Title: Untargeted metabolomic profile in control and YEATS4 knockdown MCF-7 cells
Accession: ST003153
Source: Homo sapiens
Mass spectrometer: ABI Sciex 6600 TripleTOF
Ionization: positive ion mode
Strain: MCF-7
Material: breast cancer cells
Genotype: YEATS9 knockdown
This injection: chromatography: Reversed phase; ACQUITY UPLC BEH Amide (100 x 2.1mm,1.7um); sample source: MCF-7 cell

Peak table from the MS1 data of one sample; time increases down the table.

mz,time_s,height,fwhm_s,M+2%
892.331,484,2.7e3,4,-
870.350,484,2.0e3,3,-
1037.051,484,2.0e3,3,-
835.472,484,1.9e3,6,-
192.039,484,1.4e3,17,-
340.041,484,8.1e3,19,-
205.162,484,4.9e3,4,-
1006.758,484,2.3e3,3,-
530.002,484,2.2e3,15,-
158.956,484,2.2e3,21,-
1002.165,484,2.0e3,3,-
332.574,484,2.0e3,6,-
502.023,484,1.6e3,11,-
328.224,484,1.4e3,65,-
240.179,485,4.6e3,5,-
351.253,485,3.3e3,4,-
1002.563,485,2.7e3,4,-
1002.376,485,2.6e3,4,-
306.232,485,2.5e3,5,-
851.302,485,2.2e3,4,-
846.347,485,1.9e3,4,-
1002.763,485,1.8e3,4,-
84.047,485,1.5e3,8,-
835.638,485,3.2e3,4,-
369.262,485,2.8e3,7,-
306.229,485,2.6e3,6,-
233.646,485,1.6e3,5,-
612.151,485,1.6e3,12,-
516.337,485,1.5e3,6,-
467.269,485,1.4e3,4,-
1057.088,486,3.7e3,3,-
712.386,486,2.2e3,3,-
717.899,487,1.4e4,3,-
718.145,487,1.2e4,4,-
930.622,487,7.8e3,4,-
574.718,487,6.2e3,3,-
1054.431,487,5.0e3,4,-
956.527,487,4.7e3,3,-
574.921,487,4.6e3,3,-
330.087,487,1.9e3,24,-
574.319,487,5.1e3,3,-
878.866,487,2.0e3,3,-
957.864,487,1.6e3,3,-
990.104,488,3.7e3,3,-
1120.448,488,3.7e3,3,-
960.590,489,2.6e3,3,-
341.040,489,1.5e3,6,-
628.354,489,2.8e3,3,-
328.708,489,2.0e3,3,-
491.791,489,1.8e3,4,-
426.065,489,1.6e3,51,-
284.046,490,2.5e3,6,-
243.652,490,1.6e3,3,-
587.475,491,4.4e3,4,-
685.552,491,4.2e3,4,-
822.268,491,2.6e3,3,-
587.333,491,2.5e3,3,-
706.115,491,7.2e3,3,-
618.100,491,7.2e3,3,-
706.400,491,7.1e3,4,-
706.256,491,6.5e3,4,-
617.851,491,6.5e3,3,-
823.634,491,6.4e3,3,-
618.227,491,5.4e3,3,-
823.465,491,5.2e3,3,-
617.976,491,4.8e3,4,-
685.052,491,4.5e3,4,-
705.968,491,4.3e3,5,-
823.966,491,4.0e3,4,-
987.956,491,3.7e3,4,-
988.357,491,3.6e3,4,-
988.563,491,3.3e3,4,-
821.864,491,3.2e3,3,-
706.542,491,3.1e3,4,-
684.888,491,3.1e3,3,-
822.062,491,3.1e3,4,-
988.756,491,2.4e3,4,-
618.350,491,2.4e3,4,-
823.295,491,2.0e3,3,-
706.689,491,1.8e3,4,-
705.829,491,1.7e3,3,-
1027.335,491,1.6e3,4,-
1027.080,491,1.6e3,5,-
234.916,491,1.4e3,15,-
621.596,492,1.5e4,5,-
993.348,492,1.4e4,5,-
827.790,492,1.4e4,4,-
621.221,492,1.4e4,5,-
710.538,492,1.2e4,5,-
993.953,492,1.1e4,5,-
994.148,492,7.1e3,7,-
993.149,492,6.0e3,5,-
997.949,492,5.4e3,6,-
998.349,492,3.2e3,4,-
831.454,492,3.0e3,6,-
621.968,492,2.9e3,3,-
739.927,492,2.5e3,3,-
834.281,492,2.0e3,6,-
822.462,492,1.8e3,4,-
742.417,492,1.7e3,3,-
310.098,492,1.4e3,6,-
831.792,493,8.6e3,5,-
994.155,493,7.2e3,4,-
883.324,493,6.9e3,5,-
621.094,493,6.6e3,5,-
621.849,493,4.8e3,5,-
883.119,493,4.7e3,5,-
883.924,493,3.3e3,2,-
997.750,493,3.0e3,5,-
882.920,493,3.0e3,3,-
998.549,493,2.2e3,6,-
1013.359,493,2.1e3,3,-
835.625,493,1.8e3,3,-
888.120,493,1.8e3,4,-
715.531,493,1.8e3,6,-
834.453,493,1.7e3,6,-
735.249,493,1.6e3,4,-
844.452,493,1.6e3,4,-
887.317,493,1.5e3,3,-
1103.397,493,1.5e3,4,-
857.450,493,1.5e3,3,-
831.622,493,5.9e3,5,-
883.523,493,5.6e3,5,-
1054.393,493,4.7e3,3,17
736.105,493,3.7e3,6,-
1103.648,493,3.5e3,4,-
1049.437,493,3.0e3,3,-
735.934,493,2.5e3,3,-
887.917,493,2.4e3,5,-
1008.405,493,2.1e3,3,-
1032.409,494,3.5e3,3,-
883.721,494,3.2e3,5,-
998.150,494,3.1e3,7,-
284.043,494,2.3e3,40,-
663.712,494,1.9e3,3,-
712.253,494,1.8e3,5,-
176.129,494,1.0e4,73,-
158.097,494,5.4e3,69,-
189.141,494,5.0e3,10,-
887.720,494,3.1e3,5,-
681.245,494,2.2e3,3,-
681.099,494,2.0e3,3,-
129.106,494,1.8e3,12,-
286.677,494,1.8e3,3,-
834.623,494,1.7e3,8,-
358.199,495,7.3e3,10,-
188.146,496,1.5e3,7,-
795.470,496,1.5e3,3,-
794.452,496,1.5e3,5,-
268.114,497,3.4e3,3,-
279.697,497,1.4e3,12,-
400.164,498,5.8e3,59,-
128.074,498,2.9e3,70,-
1170.467,499,6.2e3,3,-
1175.423,499,4.2e3,3,-
570.830,499,1.7e3,4,-
570.579,499,1.4e3,4,-
886.372,501,2.0e3,3,-
425.061,501,1.4e3,31,-
298.108,505,2.3e3,21,-
487.233,505,1.8e3,8,-
521.341,506,2.6e3,12,-
401.158,506,1.8e3,53,-
159.002,506,1.4e3,72,-
116.074,506,6.3e3,74,-
250.103,506,3.3e3,55,-
671.031,506,1.8e3,4,-
347.896,506,1.4e3,12,-
230.644,506,1.4e3,5,-
70.067,507,3.9e3,72,-
373.260,508,2.3e3,7,-
403.216,509,1.5e3,10,-
260.207,510,8.9e3,6,-
273.663,510,1.6e3,5,-
72.083,511,5.1e3,7,-
714.757,512,6.6e3,6,-
952.450,512,3.2e3,5,-
859.706,512,2.9e3,6,-
955.005,512,2.3e3,8,-
857.810,512,1.9e3,5,-
955.233,512,1.7e3,5,-
779.554,513,5.2e3,5,-
779.737,513,4.3e3,5,-
952.564,513,4.1e3,5,-
857.508,513,4.0e3,7,-
952.676,513,3.5e3,7,-
1071.636,513,3.0e3,6,-
1071.511,513,2.9e3,5,-
716.673,513,2.6e3,5,-
954.896,513,2.2e3,5,-
1071.261,513,2.0e3,5,-
953.007,513,1.9e3,4,-
1074.383,513,1.9e3,5,-
955.118,513,1.8e3,5,-
1074.256,513,1.8e3,5,-
1074.132,513,1.6e3,5,-
714.923,513,3.7e3,6,-
1071.387,513,2.3e3,8,-
859.809,513,2.1e3,5,-
715.090,513,1.8e3,6,-
179.135,514,4.7e3,7,-
230.195,516,1.5e3,8,-
485.327,516,6.3e3,5,-
234.654,516,1.5e3,5,-
343.248,519,2.6e3,9,-
298.200,519,1.1e4,17,2
171.101,522,1.5e3,87,-
185.636,522,1.5e3,8,-
98.073,525,1.6e3,6,-
409.227,528,2.0e3,8,9
170.098,530,1.5e4,87,-
157.085,532,6.7e3,77,-
234.165,533,1.7e3,11,-
95.063,533,2.6e3,76,-
466.321,533,1.4e3,11,-
233.664,534,6.2e3,10,-
93.047,534,3.3e3,75,-
111.078,534,4.1e3,77,-
413.580,543,1.5e3,6,-
252.173,550,4.8e3,9,-
503.339,552,1.6e3,11,-
145.012,557,1.6e3,63,-
83.063,557,4.7e3,78,-
252.179,560,2.1e3,17,-
118.090,561,8.9e3,106,-
188.182,561,1.5e3,73,-
178.065,562,2.2e3,36,-
122.085,562,1.4e3,67,-
98.978,566,8.6e3,86,-
301.153,569,1.5e3,57,-
208.177,572,5.8e3,5,-
237.205,573,3.4e3,7,-
708.542,573,2.6e3,5,14
663.482,573,2.4e3,6,13
680.509,573,1.8e3,5,13
532.460,573,1.5e3,6,11
169.139,573,4.0e3,22,-
537.416,573,1.5e3,5,-
515.434,573,1.4e3,6,-
647.487,575,1.5e3,7,15
353.950,575,1.8e3,54,-
124.090,583,1.2e4,12,-
98.073,583,1.8e3,3,-
81.047,583,1.4e3,100,-
147.082,586,1.5e3,24,-
130.054,590,2.7e3,31,-
228.204,600,1.6e3,23,-
239.098,611,1.6e3,38,-
124.062,670,1.6e3,16,-
124.090,674,1.5e3,3,-
124.090,681,1.4e3,3,-
124.062,683,1.5e3,16,-
124.090,692,1.9e3,4,-
182.197,696,2.0e3,1,-
124.090,705,1.6e3,10,-
124.062,706,1.4e3,19,-
